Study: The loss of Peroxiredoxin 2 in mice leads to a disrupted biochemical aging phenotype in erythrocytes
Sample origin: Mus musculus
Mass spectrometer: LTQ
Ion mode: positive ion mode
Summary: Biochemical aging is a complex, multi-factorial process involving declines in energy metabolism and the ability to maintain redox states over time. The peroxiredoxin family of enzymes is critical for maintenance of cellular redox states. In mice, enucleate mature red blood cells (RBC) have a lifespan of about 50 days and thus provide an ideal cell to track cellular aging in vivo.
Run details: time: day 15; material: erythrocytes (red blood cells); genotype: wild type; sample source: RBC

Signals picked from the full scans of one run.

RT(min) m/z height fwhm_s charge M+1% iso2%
0.64 432.6 1.2e4 4 - - -
0.64 542.6 1.1e4 2 - - -
0.64 725.0 1.1e4 1 - - -
0.64 932.4 1.1e4 2 - - -
0.64 622.6 1.0e4 3 - - -
0.64 822.6 9.3e3 3 - - -
0.64 904.5 8.9e3 1 1 51 -
0.65 294.9 5.8e4 4 - - -
0.65 220.1 3.5e4 1 - - -
0.65 600.5 2.6e4 4 1 23 -
0.65 213.2 2.2e4 2 - - -
0.65 568.7 2.1e4 2 - - -
0.65 516.6 1.9e4 1 1 25 -
0.65 628.7 1.8e4 2 - - -
0.65 380.7 1.8e4 2 - - -
0.65 633.7 1.7e4 3 - - -
0.65 484.7 1.7e4 3 - - -
0.65 690.5 1.6e4 3 1 52 -
0.65 552.6 1.6e4 1 1 52 -
0.65 252.3 1.5e4 2 - - -
0.65 676.0 1.4e4 2 - - -
0.65 351.1 1.4e4 6 - - -
0.65 640.3 1.4e4 3 1 58 -
0.65 589.6 1.3e4 2 - - -
0.65 229.1 1.3e4 9 - - -
0.65 586.9 1.2e4 2 - - -
0.65 296.9 1.2e4 4 - - -
0.65 434.2 1.2e4 6 - - -
0.65 838.6 1.2e4 2 - - -
0.65 637.6 1.2e4 2 - - -
0.65 584.8 1.1e4 1 - - -
0.65 761.9 1.1e4 1 - - -
0.65 348.9 1.1e4 1 - - -
0.65 623.5 1.0e4 4 - - -
0.65 812.6 1.0e4 2 - - -
0.65 608.0 9.9e3 4 - - -
0.65 585.8 9.8e3 3 - - -
0.65 982.2 9.7e3 2 - - -
0.65 772.3 9.6e3 3 - - -
0.65 720.6 9.0e3 2 - - -
0.65 379.7 8.8e3 1 - - -
0.65 439.9 8.4e3 1 - - -
0.65 624.4 8.3e3 3 - - -
0.65 695.7 8.1e3 3 - - -
0.65 399.1 6.6e4 1 1 35 -
0.65 246.2 5.4e4 1 1 19 -
0.65 156.1 3.9e4 1 - - -
0.65 219.1 3.7e4 4 - - -
0.65 166.1 3.6e4 2 - - -
0.65 128.1 3.5e4 1 - - -
0.65 203.0 3.5e4 5 - - -
0.65 136.2 2.5e4 3 - - -
0.65 144.1 2.5e4 2 - - -
0.65 161.2 2.4e4 1 - - -
0.65 332.8 2.0e4 2 - - -
0.65 256.9 1.7e4 2 - - -
0.65 316.9 1.6e4 2 - - -
0.65 250.1 1.4e4 2 - - -
0.65 292.0 1.4e4 4 - - -
0.65 249.1 1.4e4 3 - - -
0.65 372.9 1.2e4 3 - - -
0.65 178.1 1.2e4 5 - - -
0.65 500.5 1.2e4 3 - - -
0.65 402.9 1.1e4 3 - - -
0.65 317.9 1.1e4 1 - - -
0.65 436.7 1.1e4 1 - - -
0.65 550.7 1.0e4 2 - - -
0.65 112.3 1.0e4 2 - - -
0.65 497.8 1.0e4 4 - - -
0.65 233.1 1.0e4 15 - - -
0.65 299.9 1.0e4 2 - - -
0.65 196.2 9.9e3 3 - - -
0.65 527.8 9.8e3 5 - - -
0.65 301.1 9.7e3 7 - - -
0.65 265.0 9.5e3 5 - - -
0.65 319.2 8.9e3 5 - - -
0.65 421.1 8.5e3 3 - - -
0.65 486.6 7.9e3 3 - - -
0.65 560.9 7.8e3 2 - - -
0.66 164.0 6.7e4 1 - - -
0.66 121.1 6.6e4 1 - - -
0.66 143.1 5.1e4 2 - - -
0.66 292.9 4.8e4 5 - - -
0.66 254.0 3.3e4 2 - - -
0.66 370.9 2.0e4 11 - - -
0.66 362.0 1.8e4 2 - - -
0.66 271.1 1.5e4 3 - - -
0.66 483.8 1.4e4 1 - - -
0.66 418.9 1.4e4 2 - - -
0.66 256.2 1.3e4 2 - - -
0.66 272.1 1.1e4 3 - - -
0.66 331.0 1.1e4 3 - - -
0.66 381.6 1.1e4 1 - - -
0.66 329.9 9.9e3 3 - - -
0.66 481.7 9.5e3 4 - - -
0.66 160.2 9.5e3 3 - - -
0.66 272.9 9.4e3 3 - - -
0.66 500.8 9.2e3 3 - - -
0.66 403.8 8.3e3 2 - - -
0.66 522.8 8.1e3 3 - - -
